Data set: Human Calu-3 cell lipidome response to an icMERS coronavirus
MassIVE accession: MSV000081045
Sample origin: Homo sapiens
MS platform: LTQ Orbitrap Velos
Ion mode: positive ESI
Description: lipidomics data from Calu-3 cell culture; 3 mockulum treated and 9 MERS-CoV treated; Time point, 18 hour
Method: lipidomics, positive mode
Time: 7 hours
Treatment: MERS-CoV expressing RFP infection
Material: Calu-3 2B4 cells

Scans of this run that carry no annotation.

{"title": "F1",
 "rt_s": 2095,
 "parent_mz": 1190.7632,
 "peak_list": [[255.1664,5],[313.1832,44],[314.2051,32],[315.2869,10],[401.1900,6],[402.2939,5],[455.2654,5],[456.3100,3],[513.3387,51],[514.3958,64],[515.3751,28],[602.5447,4],[713.4366,35],[714.4628,69],[715.5546,61],[842.5889,4],[843.6368,7],[913.5898,17],[914.6105,53],[915.5814,100],[1042.7434,5],[1043.7645,11]]}

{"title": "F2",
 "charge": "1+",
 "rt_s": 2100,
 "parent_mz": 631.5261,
 "peak_list": [[363.2765,1],[364.2775,1],[431.3345,2],[432.3385,7],[433.3410,5],[454.9742,2],[462.3370,1],[463.3411,1],[475.3972,2],[476.4008,7],[477.4037,4],[488.4042,1],[489.4038,1],[502.4102,1],[517.3953,2],[518.3989,13],[519.4019,15],[544.4628,2],[545.4657,4],[556.4547,1],[557.4692,1],[558.4799,1],[559.4892,1],[613.5153,1],[616.5121,1],[631.5267,100]]}

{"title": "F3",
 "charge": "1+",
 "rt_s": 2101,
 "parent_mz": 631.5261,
 "peak_list": [[364.2829,4],[365.3730,4],[431.3038,9],[432.3667,22],[433.3601,15],[462.3623,5],[463.5013,3],[475.4978,5],[476.4411,13],[477.5119,5],[488.4436,7],[489.5112,6],[517.4088,16],[518.4482,83],[519.4391,100],[544.5002,12],[545.4813,18]]}

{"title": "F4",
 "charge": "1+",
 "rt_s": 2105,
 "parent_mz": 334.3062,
 "peak_list": [[97.0783,4],[125.0583,24],[129.0178,7],[137.1090,3],[138.0034,10],[148.9934,5],[151.1675,4],[155.1475,16],[171.1407,4],[179.1591,15],[193.1745,3],[193.9201,7],[200.0999,6],[208.2542,13],[215.1957,18],[221.1626,7],[222.1391,13],[224.1686,3],[232.2296,4],[244.9637,4],[248.7954,4],[249.7208,8],[252.2620,4],[253.2754,9],[264.2868,7],[274.1426,26],[275.2281,3],[276.2490,8],[278.1759,6],[278.8716,8],[292.3310,9],[305.1767,5],[307.3489,14],[316.2794,100],[317.1919,50],[317.8774,3]]}

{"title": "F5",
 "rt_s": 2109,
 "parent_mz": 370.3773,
 "peak_list": [[97.0027,4],[106.0410,5],[109.1194,5],[123.0137,3],[124.0217,4],[181.1383,3],[195.0244,14],[203.1236,5],[220.1905,3],[253.0935,5],[268.9370,5],[282.0784,4],[284.9573,4],[288.9467,4],[294.9135,10],[296.3081,5],[309.0959,7],[310.2859,9],[311.0649,14],[312.2227,6],[324.3270,4],[325.1948,5],[326.1570,5],[328.1862,8],[329.0358,77],[334.3096,12],[335.3686,6],[338.2603,6],[340.2589,3],[352.3355,100],[353.2290,41],[355.0846,73],[361.3578,3]]}

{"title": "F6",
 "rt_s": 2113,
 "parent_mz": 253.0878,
 "peak_list": [[59.0663,14],[123.0849,4],[137.0627,5],[138.0970,11],[151.0751,6],[165.1388,3],[167.0057,3],[168.9146,7],[174.9908,4],[177.0936,6],[178.1393,5],[179.0950,4],[193.0210,35],[194.9784,34],[196.0622,23],[197.0063,4],[207.1426,10],[210.9234,68],[217.2363,18],[220.8373,3],[225.2190,4],[235.1438,100],[236.1875,24]]}

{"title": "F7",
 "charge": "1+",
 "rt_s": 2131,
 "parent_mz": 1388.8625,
 "peak_list": [[313.2003,34],[401.2377,14],[455.3663,10],[513.3516,85],[601.3528,8],[655.5468,6],[713.4934,86],[729.5869,5],[801.5791,4],[841.6039,4],[913.6084,100],[1041.7017,7],[1113.6952,92],[1241.7389,10]]}

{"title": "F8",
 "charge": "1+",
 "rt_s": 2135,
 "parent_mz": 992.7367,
 "peak_list": [[241.2312,9],[277.2341,58],[295.2179,49],[315.2477,7],[333.2909,24],[351.2722,31],[369.4230,8],[423.4325,8],[425.4982,7],[489.4976,10],[499.3435,7],[505.5211,7],[507.4798,11],[515.5074,28],[517.5057,13],[533.4264,19],[535.4771,39],[543.4769,8],[553.5428,21],[561.4158,12],[609.6991,13],[627.6521,96],[645.5491,100],[647.6221,8],[663.6063,18],[719.8082,6],[793.7213,8],[809.8611,11],[811.6428,17],[829.7542,14],[903.8879,7],[921.8484,13],[939.9393,14],[950.4183,7],[974.9394,11],[975.9741,25]]}

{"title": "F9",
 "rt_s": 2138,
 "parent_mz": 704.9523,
 "peak_list": [[313.2158,14],[314.3395,8],[428.9445,5],[459.2376,3],[476.2904,5],[477.4265,4],[513.4123,3],[514.4525,5],[558.1378,5],[566.2474,38],[567.0342,100],[567.9482,5]]}

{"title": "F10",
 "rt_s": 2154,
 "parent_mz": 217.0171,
 "peak_list": [[111.1139,7],[114.1156,9],[143.0711,3],[147.0695,7],[155.0466,61],[155.9925,4],[157.0913,100],[173.1387,49],[175.0934,9],[175.9802,21],[189.0753,10],[199.1497,71]]}

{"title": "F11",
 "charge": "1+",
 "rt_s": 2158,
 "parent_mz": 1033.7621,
 "peak_list": [[278.2844,18],[487.2599,13],[503.5797,17],[552.5858,13],[568.2430,19],[585.5605,18],[627.7501,22],[645.6008,28],[668.6343,26],[728.5931,14],[765.3145,15],[768.5273,59],[770.2637,14],[811.7404,13],[858.7618,17],[872.7223,28],[880.6033,14],[913.6951,33],[916.8552,17],[934.0039,16],[947.6412,31],[948.7632,44],[949.5802,61],[962.3087,31],[973.6311,29],[974.6210,35],[975.6821,46],[977.7553,16],[989.6188,23],[990.7398,55],[991.3540,28],[998.3358,28],[1002.2258,21],[1015.9674,100],[1016.8439,65],[1025.0105,16]]}

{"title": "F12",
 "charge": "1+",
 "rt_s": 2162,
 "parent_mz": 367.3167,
 "peak_list": [[95.0601,1],[97.0417,1],[109.1045,2],[123.0461,1],[125.0532,2],[137.0666,2],[139.0611,1],[149.1291,2],[151.1557,1],[165.0737,1],[181.0831,1],[191.1209,1],[207.1223,1],[213.2000,1],[221.1254,1],[227.1089,1],[235.2175,1],[237.0249,1],[245.0866,1],[255.2134,1],[265.0607,2],[283.1389,1],[293.1894,1],[305.3236,2],[307.2225,7],[308.9718,13],[311.2564,1],[317.3719,3],[321.2295,3],[325.2281,1],[335.3807,1],[339.3391,1],[340.1486,4],[349.2747,26],[350.2998,3],[367.3189,100]]}

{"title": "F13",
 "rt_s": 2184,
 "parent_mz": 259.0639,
 "peak_list": [[75.0867,6],[95.0890,7],[113.9760,5],[125.0924,3],[129.0331,9],[151.0164,10],[156.1031,10],[156.9301,17],[159.0945,5],[161.1349,10],[199.1743,38],[200.2441,7],[201.0906,9],[203.0053,20],[212.1711,5],[214.0067,5],[215.1472,15],[216.0066,16],[217.0193,48],[218.2718,8],[223.2087,17],[228.0558,6],[241.2288,100],[242.2834,28]]}

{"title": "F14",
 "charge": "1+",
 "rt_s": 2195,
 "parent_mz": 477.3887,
 "peak_list": [[123.1577,5],[163.1014,4],[177.0612,4],[207.1237,4],[208.1218,5],[259.1805,3],[268.8509,6],[300.3065,7],[303.2969,4],[365.4505,4],[389.1989,5],[392.1203,3],[393.1060,10],[395.0602,7],[396.1409,3],[405.4286,9],[406.4187,4],[414.9150,5],[417.2616,10],[418.4718,7],[419.4076,6],[420.1779,6],[433.3219,7],[434.0378,7],[441.5346,12],[442.3922,5],[449.4453,4],[458.5156,4],[459.4147,100],[460.4204,56],[469.0685,4]]}

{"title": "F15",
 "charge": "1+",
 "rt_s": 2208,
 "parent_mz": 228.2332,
 "peak_list": [[105.1238,3],[113.1381,8],[123.0619,4],[128.0955,42],[130.1703,5],[142.0850,4],[151.0870,3],[153.0824,7],[154.1497,4],[158.0253,5],[163.0246,4],[168.1234,19],[169.0837,8],[170.0869,33],[174.2097,5],[175.1599,7],[183.8416,5],[186.0690,23],[187.0211,7],[192.1821,8],[193.1559,39],[200.1518,7],[210.1049,100],[211.2223,28]]}

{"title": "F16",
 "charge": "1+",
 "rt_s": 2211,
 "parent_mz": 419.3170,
 "peak_list": [[71.0507,14],[113.0402,8],[127.0358,72],[141.1276,11],[148.9439,6],[166.9935,8],[261.1280,17],[274.2701,6],[275.1141,77],[279.1147,30],[293.1261,100],[307.2953,4],[317.0859,4],[321.2947,5],[335.4110,5],[347.2654,3],[359.3926,5],[360.3244,3],[361.2571,9],[362.1092,6],[363.2603,19],[375.1389,7],[401.3352,53],[402.3480,12]]}

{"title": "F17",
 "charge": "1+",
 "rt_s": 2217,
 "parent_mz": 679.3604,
 "peak_list": [[184.0386,14],[273.0908,14],[291.3380,8],[309.2855,8],[328.0844,9],[334.3179,6],[353.3637,8],[439.2275,6],[461.1725,9],[461.8381,5],[487.3803,6],[505.2339,6],[521.6840,9],[575.4942,6],[577.7928,8],[585.5234,6],[591.3704,9],[594.1857,27],[597.0367,10],[601.5817,16],[605.4885,10],[608.9023,12],[617.5886,21],[619.2374,34],[621.6534,19],[623.3572,13],[635.4190,9],[637.2483,8],[643.3879,7],[646.2317,6],[650.9891,12],[657.0841,7],[660.6641,19],[661.5904,100],[662.5562,71],[670.9338,6]]}

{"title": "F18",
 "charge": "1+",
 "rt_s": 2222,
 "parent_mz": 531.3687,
 "peak_list": [[249.7629,6],[269.2016,5],[271.1069,6],[277.2327,5],[327.2580,6],[342.3189,5],[355.2788,5],[383.3322,6],[389.2805,5],[399.2574,11],[403.3878,13],[405.4916,6],[413.1870,7],[432.3102,5],[435.4122,4],[445.7792,12],[446.9696,8],[449.1155,6],[454.7887,10],[459.4010,8],[467.4592,11],[468.2582,5],[469.6821,14],[471.3106,33],[472.0882,10],[473.1825,25],[475.2935,5],[485.4022,8],[486.9700,12],[488.1466,30],[489.1975,7],[495.4317,16],[496.3199,6],[513.5120,100],[514.3551,37],[522.3112,7]]}

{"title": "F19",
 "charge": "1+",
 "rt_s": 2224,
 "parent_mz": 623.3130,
 "peak_list": [[147.1167,5],[148.1198,2],[189.1636,2],[239.0465,2],[244.9971,5],[295.1090,2],[296.1123,2],[321.0286,2],[377.0909,4],[378.0940,5],[433.1532,27],[434.1565,42],[435.1588,11],[510.1862,2],[566.2495,2],[623.3155,100]]}

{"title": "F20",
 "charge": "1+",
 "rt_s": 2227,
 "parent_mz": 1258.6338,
 "peak_list": [[440.3120,17],[483.9314,80],[558.4258,21],[611.1826,19],[685.5947,17],[755.6082,40],[760.5712,41],[768.6115,30],[840.2947,59],[854.7754,61],[926.3196,85],[928.3059,39],[947.1644,30],[948.4856,43],[985.8821,34],[1005.5554,21],[1089.0221,29],[1097.8295,68],[1110.2285,23],[1111.8773,51],[1113.6498,32],[1151.4739,60],[1155.8652,22],[1171.7267,48],[1174.1428,98],[1177.0867,36],[1188.6591,54],[1198.5385,34],[1200.1407,73],[1201.6268,28],[1212.9012,58],[1214.9430,55],[1232.1117,14],[1233.2406,23],[1236.7537,100],[1241.2982,100]]}

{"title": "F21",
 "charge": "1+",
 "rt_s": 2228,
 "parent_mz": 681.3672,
 "peak_list": [[177.2063,5],[251.9360,3],[428.7245,6],[479.5384,3],[481.4406,3],[536.6952,3],[557.4288,5],[561.5134,4],[583.6981,6],[611.4017,4],[620.6433,11],[621.3318,100],[622.3514,37],[623.3839,4],[637.1473,10],[638.3284,3],[639.2786,3],[651.6064,4],[663.4493,29],[664.4780,8]]}

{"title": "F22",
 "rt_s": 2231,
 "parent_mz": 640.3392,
 "peak_list": [[434.2008,3],[582.3690,6],[584.3350,7],[605.4101,4],[622.6048,14],[623.3616,100]]}

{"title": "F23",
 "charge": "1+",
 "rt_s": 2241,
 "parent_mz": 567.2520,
 "peak_list": [[271.2006,3],[272.2118,5],[273.2011,4],[279.1122,3],[335.1558,4],[336.1655,7],[337.1739,6],[454.1424,3],[455.1642,4],[510.2792,27],[511.2316,100]]}

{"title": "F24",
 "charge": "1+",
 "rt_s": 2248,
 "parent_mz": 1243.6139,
 "peak_list": [[433.2534,4],[510.7838,6],[621.3293,69],[622.3664,100],[623.3572,61],[1158.7380,4]]}

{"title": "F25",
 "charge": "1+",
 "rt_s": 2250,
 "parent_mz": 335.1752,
 "peak_list": [[205.0990,3],[213.2360,4],[215.1106,7],[223.0024,24],[243.2032,38],[255.2415,3],[271.2113,26],[277.1267,13],[279.1004,100],[281.2127,8],[283.2228,3],[295.2454,4],[305.1926,3],[317.3346,10]]}

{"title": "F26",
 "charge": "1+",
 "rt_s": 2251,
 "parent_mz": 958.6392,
 "peak_list": [[159.0790,3],[215.1426,8],[223.0512,12],[271.2050,19],[279.1140,27],[335.1756,20],[433.1514,10],[453.1220,28],[509.1833,100],[565.2461,20],[621.3091,96]]}

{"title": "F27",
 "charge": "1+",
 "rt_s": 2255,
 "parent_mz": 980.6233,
 "peak_list": [[643.4036,100],[653.0460,4],[833.5658,4],[875.8853,3],[895.2719,5],[896.2526,7],[918.4371,4],[922.6381,3],[958.5933,7],[962.6616,10],[963.4897,3]]}

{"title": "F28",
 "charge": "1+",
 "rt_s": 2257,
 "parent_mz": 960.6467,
 "peak_list": [[621.3430,38],[622.3591,100],[623.3429,78]]}

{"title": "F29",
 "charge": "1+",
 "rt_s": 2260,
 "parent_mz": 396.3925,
 "peak_list": [[128.9532,4],[143.0852,4],[159.0802,12],[175.0151,6],[205.0409,7],[223.0514,100],[239.0461,4],[241.0620,26]]}

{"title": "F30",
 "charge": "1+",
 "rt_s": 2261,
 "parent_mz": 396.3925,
 "peak_list": [[149.1903,3],[159.1025,6],[175.1007,3],[223.0012,100],[239.1294,5],[241.0904,18],[303.1977,3],[336.2986,6],[337.1582,3],[350.2417,5],[361.3043,4],[378.3874,32],[379.3250,19],[396.3945,15]]}

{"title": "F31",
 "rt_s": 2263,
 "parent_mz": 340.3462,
 "peak_list": [[270.2616,3],[284.3040,3],[303.3526,4],[304.3458,9],[305.3287,47],[322.3214,16],[323.3396,100]]}

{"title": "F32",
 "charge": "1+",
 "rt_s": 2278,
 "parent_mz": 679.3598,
 "peak_list": [[183.9873,26],[210.0214,12],[259.1105,16],[323.9823,10],[397.2856,11],[410.3540,13],[489.3449,13],[494.2062,13],[505.5050,11],[511.5166,10],[535.5242,13],[539.4365,10],[552.8389,12],[569.2131,16],[570.3275,13],[575.6610,16],[576.2895,10],[581.7459,10],[590.6308,14],[593.9937,38],[595.0090,10],[605.5594,9],[619.2993,55],[620.9019,9],[621.5204,32],[623.3854,53],[626.6509,14],[635.2981,10],[637.4084,14],[643.0175,17],[649.7028,21],[659.3901,12],[661.0266,36],[661.6348,67],[662.5155,100],[670.1259,21]]}

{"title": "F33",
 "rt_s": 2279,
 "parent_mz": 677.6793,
 "peak_list": [[323.3838,6],[338.3546,55],[339.3645,100],[340.3343,71],[441.2970,6],[592.3361,6],[593.1600,5],[617.4883,4],[618.4647,3],[621.3217,4],[659.5901,7],[660.7075,8],[661.6186,8]]}

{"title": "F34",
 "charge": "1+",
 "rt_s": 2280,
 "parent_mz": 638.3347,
 "peak_list": [[553.1662,8],[553.9154,4],[556.0807,3],[578.2495,4],[580.2966,5],[581.2952,17],[582.2673,100],[619.9373,4],[620.6707,10],[621.3878,11],[629.4879,7]]}

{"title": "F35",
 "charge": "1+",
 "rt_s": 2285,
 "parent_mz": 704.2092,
 "peak_list": [[183.9838,64],[184.8434,8],[206.8699,11],[223.0875,13],[225.1880,7],[280.9614,11],[282.1125,8],[297.0415,12],[355.1437,19],[356.1215,11],[357.2033,25],[371.1631,29],[372.2646,27],[373.1020,39],[429.1672,23],[430.1733,23],[431.1711,59],[445.0334,46],[446.2516,40],[447.1564,67],[521.2331,10],[563.7518,7],[619.4717,11],[644.4164,7],[645.3470,7],[648.3140,7],[649.5093,8],[653.0981,14],[660.1239,9],[661.4700,11],[667.8054,12],[668.7234,25],[669.3653,100],[685.6382,12],[686.7629,29],[687.5555,14]]}

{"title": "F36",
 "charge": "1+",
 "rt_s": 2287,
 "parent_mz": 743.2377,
 "peak_list": [[184.0303,5],[313.3721,15],[328.3740,9],[428.4073,11],[429.3693,6],[459.4141,5],[465.5518,9],[466.8337,19],[468.2990,10],[548.8938,5],[559.4570,13],[565.7510,11],[566.7761,47],[567.4282,22],[568.4110,38],[584.4412,7],[585.4413,9],[601.4653,13],[603.4622,5],[645.7112,6],[651.2174,100],[652.0276,35],[658.2968,16],[665.7736,6],[666.7653,25],[667.6793,11],[668.7950,7],[680.7155,6],[682.5841,6],[683.6164,24],[684.6600,15],[685.4099,5],[713.5250,7],[724.9203,17],[725.8486,10],[726.6930,6]]}

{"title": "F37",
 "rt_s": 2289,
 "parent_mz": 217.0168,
 "peak_list": [[111.0348,4],[113.9238,3],[115.0791,20],[123.1352,4],[128.9846,5],[143.1279,4],[155.1103,56],[157.0802,100],[158.1014,17],[159.0056,6],[161.1632,4],[173.0215,50],[174.1920,6],[176.0031,13],[189.1628,3],[199.1165,82],[200.1556,10]]}

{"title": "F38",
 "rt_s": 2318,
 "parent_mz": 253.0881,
 "peak_list": [[123.1261,7],[125.0586,4],[133.0452,3],[137.0714,4],[150.9802,6],[153.1583,3],[165.0852,5],[169.0414,13],[175.1500,8],[177.1140,6],[178.1224,4],[193.1124,36],[195.1567,42],[196.2208,15],[197.1819,6],[207.2123,11],[211.0037,100],[217.2440,20],[218.2279,5],[225.2083,8],[235.2003,96],[236.2782,14]]}

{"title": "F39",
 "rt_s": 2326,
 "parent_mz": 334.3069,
 "peak_list": [[95.9332,7],[110.9456,5],[138.9606,5],[181.9835,4],[183.1912,6],[187.0814,6],[193.0815,4],[194.1101,3],[203.2255,4],[211.1735,5],[215.1838,6],[222.2577,3],[235.2596,6],[249.0188,5],[250.0346,23],[255.2559,9],[260.2506,4],[274.1106,21],[275.2073,4],[276.1711,7],[289.8326,3],[316.2865,100],[317.2148,32],[318.2568,4],[325.8315,7]]}

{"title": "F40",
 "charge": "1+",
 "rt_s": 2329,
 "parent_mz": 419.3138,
 "peak_list": [[85.0750,29],[113.0595,11],[127.0523,85],[141.0027,12],[148.9567,16],[261.2230,15],[275.0821,100],[279.2396,5],[289.1296,21],[293.1670,43],[307.2104,6],[401.4373,8]]}
